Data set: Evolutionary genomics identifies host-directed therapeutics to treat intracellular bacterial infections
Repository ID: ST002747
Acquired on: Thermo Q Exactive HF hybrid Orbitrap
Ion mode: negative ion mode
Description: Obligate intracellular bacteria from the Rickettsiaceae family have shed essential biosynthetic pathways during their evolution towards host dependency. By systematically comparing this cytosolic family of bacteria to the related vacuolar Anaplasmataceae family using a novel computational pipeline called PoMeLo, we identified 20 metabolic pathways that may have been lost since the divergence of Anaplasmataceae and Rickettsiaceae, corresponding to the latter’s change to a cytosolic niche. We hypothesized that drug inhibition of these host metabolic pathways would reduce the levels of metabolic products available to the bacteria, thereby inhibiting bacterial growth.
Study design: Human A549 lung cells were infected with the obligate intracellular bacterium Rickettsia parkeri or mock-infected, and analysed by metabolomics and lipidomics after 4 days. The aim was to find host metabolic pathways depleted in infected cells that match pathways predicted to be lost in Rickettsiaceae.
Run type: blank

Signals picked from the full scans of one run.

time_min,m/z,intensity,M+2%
10.35,502.8597,2.2e5,-
10.35,90.9870,2.0e5,-
10.35,178.9489,1.9e5,-
10.35,564.8301,1.9e5,-
10.35,580.8026,1.3e5,-
10.35,246.8864,5.8e4,-
10.35,451.8628,5.2e4,-
10.35,554.8035,4.6e4,-
10.36,288.9365,9.6e4,-
10.36,632.8179,9.5e4,-
10.38,294.8853,6.4e4,-
10.38,321.9042,1.7e5,-
10.38,126.8809,1.5e5,-
10.38,518.8320,1.3e5,-
10.38,570.8471,5.4e4,-
10.38,118.9662,4.9e4,-
10.39,226.9276,8.2e4,-
10.40,191.9462,2.3e5,-
10.40,175.0001,1.1e5,-
10.41,174.9138,1.0e5,-
10.43,126.9052,3.9e5,-
10.43,126.8809,1.4e5,-
10.47,321.8894,6.8e4,-
10.47,365.8840,6.1e4,-
10.47,112.9633,5.5e4,-
10.47,126.8809,1.1e5,-
10.48,116.9285,4.1e5,-
10.49,337.8768,9.1e4,-
10.50,87.0088,5.0e5,-
10.50,388.8741,2.0e5,-
10.50,129.9757,1.9e5,-
10.50,136.8721,6.5e4,-
10.50,113.0073,5.4e4,-
10.53,466.8167,1.5e5,-
10.55,534.8044,5.1e4,-
10.57,126.8809,8.5e4,-
10.58,112.9635,5.7e4,-
10.58,134.8751,5.3e4,-
10.59,180.8620,6.4e4,-
10.59,116.9285,4.1e5,-
10.60,126.9050,4.9e5,-
10.60,75.0088,3.5e5,-
10.60,178.8650,5.7e4,-
10.62,87.0088,5.7e5,-
10.62,195.8552,4.8e4,-
10.63,112.9874,5.8e4,-
10.68,112.9642,5.4e4,-
10.68,126.8809,6.6e4,-
10.68,197.8521,6.1e4,-
10.70,68.9957,2.0e5,-
10.70,126.9050,5.0e5,-
10.71,126.8809,7.4e4,-
10.73,113.0086,5.2e4,-
10.76,159.8867,4.7e4,-
10.77,87.0088,5.5e5,-
10.78,126.8808,5.9e4,-
10.79,338.8591,5.1e4,-
10.80,113.0071,5.5e4,-
10.82,90.9873,2.2e5,-
10.82,91.0075,7.3e4,-
10.85,126.8809,6.2e4,-
10.88,75.0088,3.9e5,-
10.88,408.8233,8.3e4,-
10.88,154.9328,5.2e4,-
10.89,340.8358,9.0e4,-
10.89,89.0394,5.0e4,-
10.91,112.9635,5.4e4,-
10.91,89.0088,5.4e4,-
10.92,198.9226,6.9e4,-
10.93,102.9487,2.8e5,-
10.96,126.9049,5.4e5,-
10.96,335.8911,1.7e5,-
10.96,138.9068,4.9e4,-
10.97,68.9957,2.1e5,-
10.98,240.9109,6.9e4,-
10.98,257.9135,5.4e4,-
11.00,190.9767,5.0e4,-
11.03,90.9884,2.3e5,-
11.03,91.0002,9.7e4,-
11.03,112.9644,4.7e4,-
11.06,103.9202,6.3e4,-
11.09,128.8780,5.2e4,-
11.09,126.9050,5.3e5,-
11.09,126.8809,8.4e4,-
11.09,376.8125,4.9e4,-
11.16,162.8390,7.8e4,-
11.17,91.0189,1.6e5,-
11.17,160.8419,7.8e4,-
11.17,75.0088,3.9e5,-
11.17,90.9874,2.5e5,-
11.17,197.8522,7.9e4,-
11.17,89.0087,6.2e4,-
11.17,170.8332,5.7e4,-
11.18,90.9992,6.6e4,-
11.23,195.8552,8.7e4,-
11.25,91.0004,1.0e5,-
11.29,126.8809,6.7e4,-
11.30,87.0088,5.6e5,-
11.32,181.0199,4.9e4,-
11.32,89.0405,4.9e4,-
